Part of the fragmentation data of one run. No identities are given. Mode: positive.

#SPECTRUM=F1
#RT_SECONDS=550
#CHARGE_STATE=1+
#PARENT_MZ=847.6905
m/z	INTENSITY
86.0970	16
92.0844	3
104.1075	1
123.0432	1
125.0001	7
184.0738	100
185.0769	2
235.2399	1
461.4258	2
760.5871	13
761.5872	5

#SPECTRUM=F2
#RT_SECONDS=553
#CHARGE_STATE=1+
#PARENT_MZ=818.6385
m/z	INTENSITY
60.0817	4
71.0737	1
86.0972	17
104.1076	1
125.0003	9
184.0737	100
185.0775	2
760.5864	14
761.5902	4

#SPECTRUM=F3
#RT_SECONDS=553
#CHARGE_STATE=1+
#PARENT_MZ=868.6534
m/z	INTENSITY
86.0972	14
104.1080	1
125.0003	9
184.0738	100
185.0764	1
810.6027	16
811.5977	4

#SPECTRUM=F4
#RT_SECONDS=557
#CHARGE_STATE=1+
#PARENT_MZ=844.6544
m/z	INTENSITY
60.0817	3
75.0713	1
86.0972	18
87.9590	1
125.0005	10
184.0739	100
185.0769	2
271.2001	2
338.3880	2
701.6358	2
744.1944	2
786.6101	16
787.5995	2

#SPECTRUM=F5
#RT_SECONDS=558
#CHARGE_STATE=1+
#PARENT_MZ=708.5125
m/z	INTENSITY
52.9382	6
57.0709	7
86.8670	8
187.8349	7
201.7593	7
280.2809	8
327.0787	33
383.1415	39
439.2029	50
440.2062	12
463.3066	8
494.1849	10
495.2674	100
551.3328	36
552.3345	8
553.1636	10
562.0251	8
607.3882	14
644.3525	9
663.4565	81
664.4544	16

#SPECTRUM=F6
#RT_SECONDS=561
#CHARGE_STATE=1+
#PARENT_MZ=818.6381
m/z	INTENSITY
60.0817	4
86.0972	16
125.0001	9
184.0738	100
185.0767	3
760.5880	14
761.5881	4

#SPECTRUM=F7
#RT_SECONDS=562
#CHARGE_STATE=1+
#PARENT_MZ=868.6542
m/z	INTENSITY
71.0737	1
86.0972	17
104.1076	1
125.0002	9
184.0737	100
185.0775	2
810.6022	16
811.6055	3

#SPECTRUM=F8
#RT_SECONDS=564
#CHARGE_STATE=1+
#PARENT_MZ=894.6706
m/z	INTENSITY
86.0972	17
101.0619	1
104.1073	1
123.0800	1
125.0005	9
125.0642	1
180.8576	1
184.0739	100
185.0767	1
219.0678	1
238.2584	1
517.2224	1
540.9534	1
836.6135	18
837.6194	2

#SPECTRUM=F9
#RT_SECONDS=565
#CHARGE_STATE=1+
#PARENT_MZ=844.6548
m/z	INTENSITY
60.0817	3
86.0972	16
125.0003	7
184.0738	100
185.0766	3
786.6006	15
787.6072	4

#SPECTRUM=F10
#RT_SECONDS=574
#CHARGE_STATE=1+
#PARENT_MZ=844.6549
m/z	INTENSITY
60.0817	3
71.0738	1
86.0972	17
104.1077	1
125.0002	9
184.0737	100
185.0775	2
786.6022	14
787.6050	3

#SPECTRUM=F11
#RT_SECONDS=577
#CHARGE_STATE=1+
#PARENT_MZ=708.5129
m/z	INTENSITY
68.9021	4
175.8589	4
209.0527	5
266.1243	5
327.0798	36
383.1400	54
403.4961	5
439.2038	35
440.2073	5
494.5889	5
495.2675	100
496.2717	9
551.3290	27
600.1277	5
607.3934	23
624.3871	6
663.4529	74
664.4639	7

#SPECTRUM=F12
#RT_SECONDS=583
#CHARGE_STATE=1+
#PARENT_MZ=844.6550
m/z	INTENSITY
60.0816	3
86.0972	14
104.1077	1
125.0003	8
184.0738	100
185.0770	2
786.6016	14
787.6074	3

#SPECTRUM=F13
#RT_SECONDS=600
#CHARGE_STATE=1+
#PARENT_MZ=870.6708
m/z	INTENSITY
86.0971	15
92.0851	2
104.1076	1
125.0000	9
136.8222	1
184.0739	100
185.0766	2
339.2785	1
567.1824	2
812.6183	16

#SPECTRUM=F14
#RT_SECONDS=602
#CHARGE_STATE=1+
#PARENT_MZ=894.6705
m/z	INTENSITY
86.0971	19
110.0764	2
118.9118	2
125.0002	10
184.0737	100
336.2974	2
437.0471	2
523.2193	2
836.6144	17

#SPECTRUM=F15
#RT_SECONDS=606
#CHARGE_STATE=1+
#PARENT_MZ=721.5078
m/z	INTENSITY
59.0613	66
60.0817	3
84.9062	2
85.0235	2
86.0973	16
119.9317	2
125.0003	11
184.0738	100
185.0775	3
186.0596	2
268.7301	2
571.4127	2

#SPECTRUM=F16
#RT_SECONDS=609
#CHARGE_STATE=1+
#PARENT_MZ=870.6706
m/z	INTENSITY
86.0972	21
125.0004	10
184.0738	100
185.0765	3
232.9852	2
266.9619	2
355.2567	2
597.7173	2
716.0652	2
812.6152	17
813.6314	3
839.5142	2

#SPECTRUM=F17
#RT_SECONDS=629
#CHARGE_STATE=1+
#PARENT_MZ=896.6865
m/z	INTENSITY
83.0198	2
86.0972	21
120.8902	2
125.0003	10
178.9476	2
184.0738	100
206.0031	2
303.9886	3
521.3973	3
812.9957	3
838.6300	20

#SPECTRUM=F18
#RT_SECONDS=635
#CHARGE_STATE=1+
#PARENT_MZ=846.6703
m/z	INTENSITY
60.0816	3
86.0971	18
92.0877	4
125.0001	9
184.0737	100
185.0770	3
788.6165	13
789.6226	4

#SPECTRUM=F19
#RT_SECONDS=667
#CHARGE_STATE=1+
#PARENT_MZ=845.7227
m/z	INTENSITY
86.0971	16
92.0889	20
125.0002	7
132.1231	3
184.0739	100
289.3278	4
704.2910	4

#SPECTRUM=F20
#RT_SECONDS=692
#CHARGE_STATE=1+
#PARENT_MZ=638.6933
m/z	INTENSITY
58.0662	28
92.0852	4
92.0900	4
107.8897	3
126.1092	2
141.0150	3
296.3318	3
324.3622	4
352.3927	4
500.1527	3
562.6320	4
580.6411	100
581.6412	14
629.2924	3

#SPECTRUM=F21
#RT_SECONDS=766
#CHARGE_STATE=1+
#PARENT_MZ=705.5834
m/z	INTENSITY
92.0860	11
308.6866	7
358.3716	6
705.5837	100

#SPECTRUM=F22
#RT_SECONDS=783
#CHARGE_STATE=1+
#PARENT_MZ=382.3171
m/z	INTENSITY
50.9501	6
55.9877	6
59.0613	28
92.0843	16
92.0905	38
102.1284	100
103.1317	34
152.9723	7
280.7413	8
382.3164	10

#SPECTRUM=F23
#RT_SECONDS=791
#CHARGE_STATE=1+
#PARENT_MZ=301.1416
m/z	INTENSITY
75.0864	1
84.9821	1
92.0865	6
106.0658	3
271.0044	2
298.0074	2
301.1417	100

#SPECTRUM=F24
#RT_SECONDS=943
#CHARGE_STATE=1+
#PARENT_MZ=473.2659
m/z	INTENSITY
59.0613	100
88.1128	13
178.0783	2
330.4068	3
413.2651	11

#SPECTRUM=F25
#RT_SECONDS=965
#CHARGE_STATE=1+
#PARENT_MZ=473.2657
m/z	INTENSITY
59.0613	100
63.9572	2
81.0459	3
88.1129	10
250.0941	2
330.8212	2
413.2677	11

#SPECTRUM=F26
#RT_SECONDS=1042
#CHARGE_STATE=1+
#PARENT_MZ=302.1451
m/z	INTENSITY
141.1453	16
302.1439	100

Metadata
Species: Homo sapiens
Study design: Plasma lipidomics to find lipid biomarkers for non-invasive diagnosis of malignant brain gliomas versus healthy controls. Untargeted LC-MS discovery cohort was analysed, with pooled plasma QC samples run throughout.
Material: plasma
Method: positive mode (ESI+)
Extract: chloroform/methanol (2:1)
Dataset: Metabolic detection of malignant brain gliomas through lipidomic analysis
